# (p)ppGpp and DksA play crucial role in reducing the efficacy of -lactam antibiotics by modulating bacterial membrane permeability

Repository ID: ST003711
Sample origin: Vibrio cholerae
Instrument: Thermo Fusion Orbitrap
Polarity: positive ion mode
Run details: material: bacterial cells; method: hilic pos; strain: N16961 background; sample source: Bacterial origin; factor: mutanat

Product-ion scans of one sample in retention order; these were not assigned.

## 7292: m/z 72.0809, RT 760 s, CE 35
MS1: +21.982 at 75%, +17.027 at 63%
+++ > 50 % at m/z 72.0812.
++ 15–50 % at m/z 53.0932 / 60.9521 / 69.8519 / 57.7189 / 53.2389 / 52.6827.

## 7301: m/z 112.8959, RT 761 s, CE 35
+++ > 50 % at m/z 112.8960 / 65.3609 / 57.7066.
++ 15–50 % at m/z 90.4122 / 50.5010 / 96.3695 / 95.8525 / 99.7999 / 53.2093.

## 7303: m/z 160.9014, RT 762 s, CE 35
+++ > 50 % at m/z 160.9015.
++ 15–50 % at m/z 105.5453 / 54.8681 / 64.5245 / 70.7123 / 60.6678.

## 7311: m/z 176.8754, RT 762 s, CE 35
+++ > 50 % at m/z 176.8759.
+ ≤ 15 % at m/z 167.9223 / 149.9291 / 111.0795 / 167.9138 / 71.0888 / 79.1096.

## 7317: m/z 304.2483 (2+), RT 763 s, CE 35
+++ > 50 % at m/z 111.1173 / 69.0703.
++ 15–50 % at m/z 199.1700 / 112.8959 / 173.5359.
+ ≤ 15 % at m/z 114.8931 / 571.1796 / 114.2189 / 591.5768 / 268.1739 / 213.7633 / 267.4780 / 81.8043 / 95.2424 / 57.5736 / 269.7552 / 66.0714 / 112.7255 / 75.6296 / 192.1622 / 98.8578 / 67.7408 / 50.0965.

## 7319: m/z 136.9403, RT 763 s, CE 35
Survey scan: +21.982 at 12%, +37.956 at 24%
+++ > 50 % at m/z 81.0701.
++ 15–50 % at m/z 81.9242 / 119.0355 / 79.0545 / 98.0592.

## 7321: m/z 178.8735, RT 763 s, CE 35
+++ > 50 % at m/z 139.8180 / 178.8734 / 86.0075.

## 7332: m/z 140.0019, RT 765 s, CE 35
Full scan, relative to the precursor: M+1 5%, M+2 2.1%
+++ > 50 % at m/z 69.0337.
++ 15–50 % at m/z 96.1031 / 96.1302 / 108.9419 / 62.0503.

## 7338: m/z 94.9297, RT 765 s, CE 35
+++ > 50 % at m/z 94.0658.
++ 15–50 % at m/z 95.0606 / 94.9300 / 95.0689.

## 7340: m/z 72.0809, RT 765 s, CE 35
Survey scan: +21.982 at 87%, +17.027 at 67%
+++ > 50 % at m/z 72.0812.
+ ≤ 15 % at m/z 58.4916 / 59.0889 / 55.9170.

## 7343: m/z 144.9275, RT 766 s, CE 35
+++ > 50 % at m/z 72.0447 / 118.9126 / 78.0404 / 79.9646 / 69.0298 / 78.9335.

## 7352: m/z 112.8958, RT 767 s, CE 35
+++ > 50 % at m/z 112.8960.
++ 15–50 % at m/z 91.0543 / 77.9916.

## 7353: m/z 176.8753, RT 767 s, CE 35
+++ > 50 % at m/z 176.8759.
++ 15–50 % at m/z 149.0239.
+ ≤ 15 % at m/z 130.8363 / 51.0787 / 118.0871 / 93.9513.

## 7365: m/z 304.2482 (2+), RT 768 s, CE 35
+++ > 50 % at m/z 111.1174 / 69.0703.
++ 15–50 % at m/z 199.1703 / 112.8961.
+ ≤ 15 % at m/z 173.5345 / 114.8932 / 87.1680 / 131.7447 / 91.6739 / 456.5602 / 57.2884 / 368.2136 / 52.3322 / 65.0961 / 66.4071 / 64.2153 / 121.1586 / 447.3874 / 86.4783 / 181.6422 / 89.6736 / 176.8286 / 91.5369 / 68.8547.

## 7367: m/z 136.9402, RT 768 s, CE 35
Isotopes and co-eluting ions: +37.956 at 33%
+++ > 50 % at m/z 81.0701 / 95.0858.

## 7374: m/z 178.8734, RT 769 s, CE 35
+++ > 50 % at m/z 178.8735 / 88.0219 / 117.8446 / 122.9234.

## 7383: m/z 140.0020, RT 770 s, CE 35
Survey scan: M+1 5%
+++ > 50 % at m/z 69.0338.
++ 15–50 % at m/z 84.3281 / 97.5467 / 113.6974 / 65.5454 / 69.6982 / 102.9823 / 60.1240 / 65.4186 / 65.6204.

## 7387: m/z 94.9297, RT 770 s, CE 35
+++ > 50 % at m/z 94.9298 / 62.9438.
++ 15–50 % at m/z 85.8757.

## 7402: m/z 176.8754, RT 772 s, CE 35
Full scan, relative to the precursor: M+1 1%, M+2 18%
+++ > 50 % at m/z 176.8758.
+ ≤ 15 % at m/z 136.2128 / 57.7115 / 130.8564 / 78.9008 / 53.2141 / 90.2659 / 57.3834 / 125.6784 / 88.4797 / 52.6644 / 58.8062 / 91.3254.

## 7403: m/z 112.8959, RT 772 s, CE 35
+++ > 50 % at m/z 112.8959 / 84.0811.
++ 15–50 % at m/z 75.9576 / 53.9953 / 90.9261.

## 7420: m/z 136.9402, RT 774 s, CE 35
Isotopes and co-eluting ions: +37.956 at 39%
+++ > 50 % at m/z 81.0702 / 95.0858.
++ 15–50 % at m/z 119.0353 / 53.9528 / 97.1130 / 91.0544 / 54.0793.

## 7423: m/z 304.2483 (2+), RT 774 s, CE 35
+++ > 50 % at m/z 111.1173 / 69.0703.
++ 15–50 % at m/z 199.1697.
+ ≤ 15 % at m/z 112.8960 / 55.0544 / 66.0028 / 511.4712 / 119.5756 / 114.8935 / 60.0742 / 330.1608 / 51.3092 / 64.7443 / 512.1155 / 199.1271 / 166.2998 / 57.1250 / 54.3608 / 57.5464 / 107.3615 / 152.6255 / 50.8798 / 120.8772 / 56.7720 / 56.8136.

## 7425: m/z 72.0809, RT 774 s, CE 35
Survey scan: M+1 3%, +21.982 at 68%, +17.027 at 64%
+++ > 50 % at m/z 72.0812.
++ 15–50 % at m/z 51.1535 / 57.7812 / 54.1486 / 54.3218.

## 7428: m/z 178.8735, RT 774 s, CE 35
+++ > 50 % at m/z 178.8738 / 149.9911 / 150.0005 / 150.0158.
++ 15–50 % at m/z 79.0945 / 156.8345.

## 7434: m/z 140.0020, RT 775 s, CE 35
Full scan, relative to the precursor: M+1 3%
+++ > 50 % at m/z 69.0337.
++ 15–50 % at m/z 130.0671 / 72.8997.

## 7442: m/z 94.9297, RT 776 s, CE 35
+++ > 50 % at m/z 94.9301 / 51.0108.
++ 15–50 % at m/z 66.9048 / 85.0208.

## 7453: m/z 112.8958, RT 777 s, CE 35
+++ > 50 % at m/z 112.8960.
++ 15–50 % at m/z 60.0475 / 51.0102 / 102.9625.

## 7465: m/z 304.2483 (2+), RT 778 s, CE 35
+++ > 50 % at m/z 111.1173 / 69.0703.
++ 15–50 % at m/z 199.1698.
+ ≤ 15 % at m/z 112.8960 / 114.8932 / 173.5359 / 55.0545 / 563.2162 / 51.3943 / 121.8055 / 148.7323 / 239.0601 / 67.5089 / 124.8339 / 266.2346 / 309.9607 / 115.6700 / 331.6601 / 111.8253 / 335.5782 / 316.1896 / 65.6987 / 309.3207 / 63.4290.

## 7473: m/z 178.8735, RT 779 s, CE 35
+++ > 50 % at m/z 178.8739 / 88.0219 / 167.7952 / 64.9061.
++ 15–50 % at m/z 155.0701.

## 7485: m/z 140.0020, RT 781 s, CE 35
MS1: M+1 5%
+++ > 50 % at m/z 69.0339.
++ 15–50 % at m/z 65.9528 / 103.9761.

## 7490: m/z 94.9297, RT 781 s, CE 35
+++ > 50 % at m/z 59.3177 / 82.1752 / 65.5360 / 89.0893 / 55.4247 / 85.8097.

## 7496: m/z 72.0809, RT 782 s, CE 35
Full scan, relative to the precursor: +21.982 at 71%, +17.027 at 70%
+++ > 50 % at m/z 72.0812.
++ 15–50 % at m/z 68.5757 / 69.7491 / 69.9861 / 52.2068 / 54.2218.

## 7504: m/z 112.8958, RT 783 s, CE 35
+++ > 50 % at m/z 112.8960.
++ 15–50 % at m/z 57.8126 / 85.5687 / 65.4654 / 65.6808 / 62.8627.

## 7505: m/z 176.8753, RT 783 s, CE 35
+++ > 50 % at m/z 176.8759.
+ ≤ 15 % at m/z 60.8682 / 76.1797 / 87.5278 / 108.4996 / 65.1309 / 172.1968 / 136.6433 / 160.4779 / 156.4672 / 131.4463.

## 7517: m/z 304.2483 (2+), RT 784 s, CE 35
+++ > 50 % at m/z 111.1173 / 69.0702.
++ 15–50 % at m/z 199.1701.
+ ≤ 15 % at m/z 112.8961 / 114.8933 / 173.5479 / 94.9301 / 177.9653 / 171.0714 / 63.9001 / 223.3519 / 133.1015 / 127.2575 / 73.8902 / 67.9952 / 256.7349 / 289.9852 / 169.2231 / 232.9110.

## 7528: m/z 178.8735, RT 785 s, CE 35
+++ > 50 % at m/z 178.8741 / 88.0219 / 165.9032.
++ 15–50 % at m/z 122.9213 / 56.9291 / 86.0444.

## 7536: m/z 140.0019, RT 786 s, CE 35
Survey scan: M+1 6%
+++ > 50 % at m/z 69.0337.
++ 15–50 % at m/z 104.3702 / 101.2248 / 56.3225 / 65.2379 / 72.5035 / 53.7907 / 74.2855 / 55.4268 / 84.3041 / 52.3679 / 56.3137 / 95.5290.

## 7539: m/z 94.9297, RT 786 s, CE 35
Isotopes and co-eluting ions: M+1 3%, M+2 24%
+++ > 50 % at m/z 94.9299 / 62.9802.

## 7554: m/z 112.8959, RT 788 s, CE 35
+++ > 50 % at m/z 112.8960 / 100.0912 / 81.8785.
++ 15–50 % at m/z 66.0130.

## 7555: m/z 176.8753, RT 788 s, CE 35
+++ > 50 % at m/z 176.8760.
+ ≤ 15 % at m/z 86.4491 / 97.3524 / 111.0793 / 63.7971 / 62.8375 / 72.0250 / 100.6431 / 173.3328.
